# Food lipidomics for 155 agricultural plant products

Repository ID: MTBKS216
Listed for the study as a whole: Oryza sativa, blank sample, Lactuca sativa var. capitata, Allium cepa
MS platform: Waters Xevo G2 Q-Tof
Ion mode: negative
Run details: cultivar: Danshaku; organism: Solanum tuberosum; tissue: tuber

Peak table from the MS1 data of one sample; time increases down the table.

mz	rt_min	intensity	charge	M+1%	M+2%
696.475	7.69	2.3e2	-	-	-
144.884	7.71	4.2e2	-	-	-
971.781	7.71	2.2e2	-	-	-
960.754	7.71	2.8e2	-	-	-
672.464	7.71	1.6e2	-	-	-
185.917	7.71	1.5e2	-	-	-
299.203	7.71	3.5e2	-	-	-
962.766	7.71	1.1e2	-	-	-
961.745	7.72	2.0e2	-	-	-
257.819	7.72	1.5e2	-	-	-
148.052	7.72	2.0e2	-	-	-
199.810	7.72	1.6e2	-	-	-
144.880	7.73	4.0e2	-	-	-
219.845	7.73	4.3e2	-	-	-
197.806	7.73	3.8e2	-	-	-
121.038	7.73	2.1e2	-	-	-
139.006	7.73	2.0e2	-	-	-
136.054	7.73	1.8e2	-	-	-
243.949	7.74	2.1e2	-	-	-
144.923	7.74	2.6e2	-	-	-
693.462	7.74	1.9e2	-	-	-
324.712	7.74	1.4e2	-	-	-
959.749	7.74	4.7e2	-	-	-
101.933	7.74	1.4e2	-	-	-
987.769	7.75	2.8e2	-	-	-
123.057	7.75	1.2e2	-	-	-
949.741	7.75	1.2e2	-	-	-
122.030	7.75	1.0e2	-	-	-
672.454	7.75	2.4e2	-	-	-
195.809	7.76	4.5e2	-	-	-
197.809	7.76	3.3e2	-	-	-
320.710	7.76	2.8e2	-	-	-
694.456	7.76	3.6e2	-	-	-
257.815	7.76	1.4e2	-	-	-
137.009	7.76	1.2e2	-	-	-
200.856	7.78	2.0e2	-	-	-
699.497	7.78	2.0e2	-	-	-
180.860	7.78	1.3e2	-	-	-
106.040	7.79	2.4e2	-	-	-
231.930	7.79	1.2e2	-	-	-
137.035	7.80	1.2e2	-	-	-
148.051	7.81	2.2e2	-	-	-
199.802	7.81	1.5e2	-	-	-
123.055	7.81	2.1e2	-	-	-
138.019	7.81	1.1e2	-	-	-
146.965	7.82	3.4e2	-	-	-
182.836	7.82	1.6e2	-	-	-
949.756	7.82	1.2e2	-	-	-
693.446	7.83	3.4e2	-	-	-
863.682	7.83	1.1e2	-	-	-
255.820	7.83	3.0e2	-	-	-
199.807	7.83	2.3e2	-	-	-
162.887	7.84	2.5e2	-	-	-
144.881	7.84	4.4e2	-	-	-
258.909	7.84	1.1e2	-	-	-
299.202	7.84	4.6e2	-	-	-
137.007	7.84	2.0e2	-	-	-
187.942	7.84	2.0e2	-	-	-
671.464	7.85	4.0e2	-	-	-
139.053	7.85	2.5e2	-	-	-
133.041	7.85	1.1e2	-	-	-
157.933	7.87	1.9e2	-	-	-
107.027	7.87	1.6e2	-	-	-
243.949	7.87	1.5e2	-	-	-
127.050	7.87	1.4e2	-	-	-
320.715	7.87	4.6e2	-	-	-
142.883	7.87	3.3e2	-	-	-
159.974	7.87	2.4e2	-	-	-
110.041	7.88	2.0e2	-	-	-
696.467	7.88	2.5e2	-	-	-
324.715	7.88	2.4e2	-	-	-
162.838	7.88	1.8e2	-	-	-
144.881	7.89	3.7e2	-	-	-
130.039	7.89	3.1e2	-	-	-
969.767	7.89	2.4e2	-	-	-
971.782	7.89	1.0e2	-	-	-
671.461	7.90	4.1e2	-	-	-
243.898	7.90	3.1e2	-	-	-
201.950	7.90	3.3e2	-	-	-
144.885	7.91	2.1e2	-	-	-
146.964	7.91	3.3e2	-	-	-
669.444	7.91	2.0e2	-	-	-
694.445	7.91	1.4e2	-	-	-
101.933	7.92	2.6e2	-	-	-
182.861	7.92	2.2e2	-	-	-
106.036	7.92	1.5e2	-	-	-
219.847	7.92	4.7e2	-	-	-
179.852	7.92	2.9e2	-	-	-
221.839	7.92	1.9e2	-	-	-
320.718	7.93	4.9e2	-	-	-
195.809	7.93	4.3e2	-	-	-
288.757	7.93	1.2e2	-	-	-
142.885	7.93	2.0e2	-	-	-
182.842	7.93	1.3e2	-	-	-
136.047	7.93	1.2e2	-	-	-
693.445	7.94	3.1e2	-	-	-
322.716	7.94	2.8e2	-	-	-
137.033	7.94	2.4e2	-	-	-
485.272	7.94	2.8e2	-	-	-
107.025	7.94	2.5e2	-	-	-
984.788	7.95	2.8e2	1	64	-
106.042	7.95	1.8e2	-	-	-
221.836	7.95	4.6e2	-	-	-
697.472	7.95	9.9e1	-	-	-
693.432	7.96	1.9e2	-	-	-
109.038	7.96	4.9e2	-	-	-
120.056	7.96	1.1e2	-	-	-
148.050	7.97	3.1e2	-	-	-
121.042	7.97	2.4e2	-	-	-
261.894	7.97	1.7e2	-	-	-
971.783	7.98	4.3e2	-	-	-
144.883	7.98	3.9e2	-	-	-
293.174	7.98	1.4e2	-	-	-
201.958	7.98	1.4e2	-	-	-
138.023	7.98	1.2e2	-	-	-
134.036	7.98	1.8e2	-	-	-
988.775	7.98	1.1e2	-	-	-
110.037	7.99	2.3e2	-	-	-
195.813	7.99	2.1e2	-	-	-
116.927	7.99	2.1e2	-	-	-
671.468	7.99	4.8e2	-	-	-
243.895	7.99	2.8e2	-	-	-
972.803	8.00	3.7e2	-	-	-
197.805	8.00	4.4e2	-	-	-
160.892	8.00	1.1e2	-	-	-
671.460	8.01	3.6e2	-	-	-
961.771	8.01	1.7e2	-	-	-
255.820	8.01	1.4e2	-	-	-
162.839	8.02	1.4e2	-	-	-
107.021	8.02	2.0e2	-	-	-
195.812	8.03	4.5e2	-	-	-
756.440	8.03	1.7e2	-	-	-
669.453	8.03	1.2e2	-	-	-
696.469	8.03	2.4e2	-	-	-
148.054	8.03	1.9e2	-	-	-
324.715	8.03	1.8e2	-	-	-
107.028	8.03	1.6e2	-	-	-
669.437	8.04	3.7e2	-	-	-
136.051	8.04	2.3e2	-	-	-
134.892	8.04	1.3e2	-	-	-
134.036	8.04	3.2e2	-	-	-
197.804	8.04	3.0e2	-	-	-
693.440	8.04	2.5e2	-	-	-
135.053	8.04	1.6e2	-	-	-
142.881	8.05	3.6e2	-	-	-
219.847	8.05	3.1e2	-	-	-
320.716	8.05	4.5e2	-	-	-
221.841	8.05	3.4e2	-	-	-
146.969	8.05	2.4e2	-	-	-
971.782	8.05	2.1e2	1	48	-
106.040	8.05	1.8e2	-	-	-
672.464	8.06	2.4e2	-	-	-
1291.984	8.06	2.1e2	-	-	-
159.979	8.06	2.0e2	-	-	-
124.051	8.06	1.5e2	-	-	-
187.942	8.06	1.4e2	-	-	-
197.810	8.08	3.8e2	-	-	-
181.939	8.08	3.2e2	-	-	-
106.043	8.08	3.1e2	-	-	-
695.457	8.08	3.3e2	-	-	-
101.933	8.08	1.5e2	-	-	-
257.818	8.08	1.2e2	-	-	-
148.051	8.08	4.4e2	-	-	-
243.903	8.08	3.0e2	-	-	-
123.058	8.08	1.8e2	-	-	-
144.056	8.08	1.1e2	-	-	-
671.471	8.09	2.4e2	-	-	-
195.806	8.09	2.6e2	-	-	-
162.839	8.09	1.2e2	-	-	-
195.813	8.11	3.0e2	-	-	-
124.050	8.11	1.8e2	-	-	-
130.040	8.11	1.7e2	-	-	-
322.715	8.12	3.7e2	-	-	-
144.876	8.12	2.9e2	-	-	-
182.837	8.12	1.2e2	-	-	-
669.453	8.13	1.7e2	-	-	-
693.458	8.13	1.6e2	-	-	-
146.969	8.13	1.5e2	-	-	-
320.721	8.14	4.6e2	-	-	-
199.800	8.14	1.5e2	-	-	-
344.190	8.14	2.4e2	-	-	-
218.876	8.14	1.3e2	-	-	-
699.493	8.15	1.3e2	-	-	-
142.883	8.15	2.3e2	-	-	-
693.432	8.15	2.1e2	-	-	-
101.936	8.15	1.7e2	-	-	-
106.043	8.15	1.0e2	-	-	-
121.041	8.16	1.3e2	-	-	-
146.965	8.17	2.5e2	-	-	-
257.822	8.17	1.3e2	-	-	-
299.200	8.17	4.6e2	-	-	-
144.881	8.17	3.1e2	-	-	-
187.943	8.17	1.7e2	-	-	-
255.824	8.18	2.6e2	-	-	-
693.450	8.18	2.3e2	-	-	-
669.447	8.18	3.0e2	-	-	-
243.953	8.18	1.6e2	-	-	-
697.471	8.18	1.3e2	-	-	-
695.466	8.18	3.5e2	-	-	-
219.848	8.19	3.8e2	-	-	-
146.876	8.19	1.5e2	-	-	-
699.504	8.19	1.3e2	-	-	-
985.795	8.19	1.1e2	-	-	-
134.038	8.20	2.3e2	-	-	-
195.810	8.21	3.7e2	-	-	-
199.807	8.21	2.6e2	-	-	-
318.719	8.21	2.0e2	-	-	-
182.839	8.21	1.3e2	-	-	-
138.018	8.21	1.6e2	-	-	-
123.056	8.21	1.6e2	-	-	-
189.862	8.21	1.3e2	-	-	-
136.048	8.21	1.2e2	-	-	-
322.715	8.22	3.3e2	-	-	-
148.048	8.22	2.6e2	-	-	-
255.818	8.22	2.5e2	-	-	-
144.880	8.23	3.4e2	-	-	-
243.896	8.23	2.4e2	-	-	-
101.934	8.23	1.9e2	-	-	-
127.050	8.23	1.4e2	-	-	-
324.716	8.23	1.4e2	-	-	-
319.226	8.24	1.4e2	-	-	-
189.864	8.24	1.3e2	-	-	-
142.042	8.24	1.0e2	-	-	-
219.845	8.25	4.9e2	-	-	-
221.838	8.25	3.3e2	-	-	-
115.921	8.25	1.2e2	-	-	-
144.887	8.26	1.9e2	-	-	-
124.055	8.26	3.1e2	-	-	-
144.876	8.26	2.0e2	-	-	-
669.440	8.26	3.8e2	-	-	-
696.485	8.26	1.7e2	-	-	-
160.842	8.26	1.1e2	-	-	-
133.042	8.27	2.4e2	-	-	-
134.037	8.27	1.7e2	-	-	-
160.894	8.27	1.6e2	-	-	-
199.802	8.27	3.5e2	-	-	-
696.458	8.27	1.8e2	-	-	-
430.627	8.28	1.2e2	-	-	-
697.466	8.28	1.8e2	-	-	-
734.453	8.29	1.6e2	-	-	-
142.880	8.29	3.1e2	-	-	-
195.808	8.29	2.5e2	-	-	-
695.466	8.29	4.0e2	-	-	-
320.717	8.30	2.8e2	-	-	-
672.466	8.30	2.2e2	-	-	-
200.853	8.30	1.1e2	-	-	-
159.977	8.30	3.9e2	-	-	-
157.931	8.31	3.1e2	-	-	-
136.047	8.31	2.6e2	-	-	-
231.948	8.31	2.3e2	-	-	-
130.040	8.31	1.6e2	-	-	-
123.059	8.31	1.5e2	-	-	-
326.717	8.31	1.3e2	-	-	-
144.020	8.31	1.1e2	-	-	-
432.631	8.31	1.0e2	-	-	-
144.881	8.32	3.2e2	-	-	-
255.822	8.32	1.2e2	-	-	-
162.893	8.32	3.6e2	-	-	-
221.839	8.32	1.8e2	-	-	-
696.468	8.33	1.6e2	-	-	-
119.946	8.33	1.2e2	-	-	-
259.817	8.33	1.2e2	-	-	-
142.880	8.33	2.9e2	-	-	-
243.898	8.34	3.2e2	-	-	-
324.712	8.34	2.0e2	-	-	-
693.437	8.35	2.3e2	-	-	-
123.056	8.35	1.2e2	-	-	-
200.861	8.35	2.2e2	-	-	-
320.714	8.36	4.2e2	-	-	-
106.042	8.36	2.2e2	-	-	-
255.820	8.36	1.5e2	-	-	-
485.279	8.36	2.0e2	-	-	-
124.051	8.36	1.5e2	-	-	-
322.716	8.37	3.9e2	-	-	-
199.804	8.37	2.3e2	-	-	-
101.934	8.37	2.1e2	-	-	-
243.955	8.38	2.8e2	-	-	-
191.022	8.38	1.3e2	-	-	-
695.460	8.39	4.4e2	-	-	-
102.927	8.39	2.4e2	-	-	-
195.816	8.39	2.1e2	-	-	-
144.884	8.39	1.8e2	-	-	-
121.040	8.39	1.8e2	-	-	-
219.844	8.39	4.0e2	-	-	-
142.884	8.39	2.7e2	-	-	-
137.027	8.39	1.4e2	-	-	-
116.028	8.40	1.2e2	-	-	-
756.439	8.40	1.2e2	-	-	-
159.967	8.41	2.4e2	-	-	-
288.750	8.41	1.7e2	-	-	-
191.855	8.41	1.5e2	-	-	-
257.815	8.41	1.3e2	-	-	-
259.812	8.41	1.2e2	-	-	-
672.469	8.42	2.2e2	-	-	-
162.893	8.42	1.9e2	-	-	-
693.459	8.42	1.8e2	-	-	-
139.004	8.43	2.0e2	-	-	-
144.881	8.43	3.6e2	-	-	-
320.709	8.44	3.1e2	-	-	-
696.465	8.44	1.9e2	-	-	-
124.049	8.44	1.2e2	-	-	-
109.040	8.44	4.3e2	-	-	-
243.903	8.44	2.9e2	-	-	-
669.451	8.44	2.2e2	-	-	-
146.877	8.44	1.2e2	-	-	-
134.896	8.44	1.2e2	-	-	-
142.883	8.45	2.7e2	-	-	-
136.891	8.46	1.6e2	-	-	-
319.226	8.46	1.9e2	-	-	-
195.811	8.46	2.7e2	-	-	-
124.052	8.46	1.6e2	-	-	-
160.840	8.46	1.1e2	-	-	-
432.623	8.47	1.9e2	-	-	-
148.053	8.47	1.9e2	-	-	-
695.469	8.48	3.1e2	-	-	-
672.471	8.48	1.7e2	-	-	-
110.033	8.48	1.4e2	-	-	-
485.288	8.48	1.3e2	-	-	-
201.958	8.49	1.2e2	-	-	-
144.878	8.49	2.8e2	-	-	-
106.036	8.49	2.5e2	-	-	-
107.024	8.49	2.1e2	-	-	-
288.754	8.49	1.2e2	-	-	-
320.717	8.49	3.2e2	-	-	-
696.462	8.49	2.0e2	-	-	-
219.845	8.50	3.7e2	-	-	-
101.933	8.50	1.7e2	-	-	-
239.128	8.50	1.3e2	-	-	-
182.833	8.51	1.2e2	-	-	-
137.014	8.51	2.0e2	-	-	-
146.972	8.51	1.9e2	-	-	-
671.460	8.52	4.7e2	-	-	-
159.974	8.53	1.0e2	-	-	-
322.718	8.53	2.5e2	-	-	-
318.720	8.53	1.9e2	-	-	-
288.758	8.53	1.1e2	-	-	-
318.714	8.54	2.3e2	-	-	-
693.438	8.54	2.1e2	-	-	-
187.943	8.54	2.8e2	-	-	-
134.036	8.54	2.0e2	-	-	-
299.197	8.55	4.2e2	-	-	-
257.816	8.56	2.0e2	-	-	-
189.858	8.56	1.2e2	-	-	-
695.466	8.56	3.1e2	-	-	-
123.054	8.56	1.5e2	-	-	-
146.883	8.56	1.1e2	-	-	-
195.814	8.57	2.6e2	-	-	-
734.452	8.57	1.4e2	-	-	-
243.898	8.58	2.4e2	-	-	-
136.054	8.58	9.8e1	-	-	-
116.929	8.59	1.0e2	-	-	-
199.799	8.60	1.8e2	-	-	-
181.936	8.60	9.9e1	-	-	-
199.805	8.61	3.1e2	-	-	-
142.880	8.61	2.7e2	-	-	-
221.843	8.61	1.8e2	-	-	-
122.035	8.62	1.3e2	-	-	-
134.894	8.62	1.2e2	-	-	-
318.712	8.62	1.4e2	-	-	-
245.895	8.63	1.6e2	-	-	-
669.454	8.63	2.6e2	-	-	-
144.881	8.64	3.6e2	-	-	-
123.055	8.64	2.5e2	-	-	-
300.204	8.65	2.1e2	-	-	-
134.037	8.65	2.1e2	-	-	-
318.719	8.65	1.7e2	-	-	-
134.890	8.65	2.0e2	-	-	-
696.476	8.65	1.8e2	-	-	-
109.036	8.66	4.2e2	-	-	-
189.864	8.66	9.8e1	-	-	-
197.804	8.66	3.2e2	-	-	-
693.460	8.66	1.8e2	-	-	-
107.025	8.67	1.1e2	-	-	-
142.885	8.67	3.0e2	-	-	-
485.275	8.67	1.9e2	-	-	-
671.460	8.68	3.4e2	-	-	-
693.448	8.68	2.7e2	-	-	-
101.936	8.68	2.0e2	-	-	-
159.977	8.68	1.7e2	-	-	-
299.198	8.69	4.2e2	-	-	-
123.058	8.69	2.1e2	-	-	-
243.902	8.69	1.7e2	-	-	-
187.941	8.69	1.6e2	-	-	-
199.807	8.70	2.6e2	-	-	-
672.458	8.70	2.2e2	-	-	-
130.045	8.70	9.8e1	-	-	-
142.880	8.70	2.7e2	-	-	-
212.845	8.70	9.9e1	-	-	-
144.882	8.71	2.9e2	-	-	-
243.898	8.71	2.8e2	-	-	-
261.891	8.71	2.8e2	-	-	-
136.055	8.71	2.0e2	-	-	-
107.026	8.72	2.7e2	-	-	-
255.818	8.73	1.4e2	-	-	-
286.757	8.73	1.2e2	-	-	-
142.881	8.73	2.5e2	-	-	-
181.937	8.73	1.4e2	-	-	-
257.817	8.74	2.8e2	-	-	-
219.839	8.74	2.3e2	-	-	-
430.630	8.74	1.3e2	-	-	-
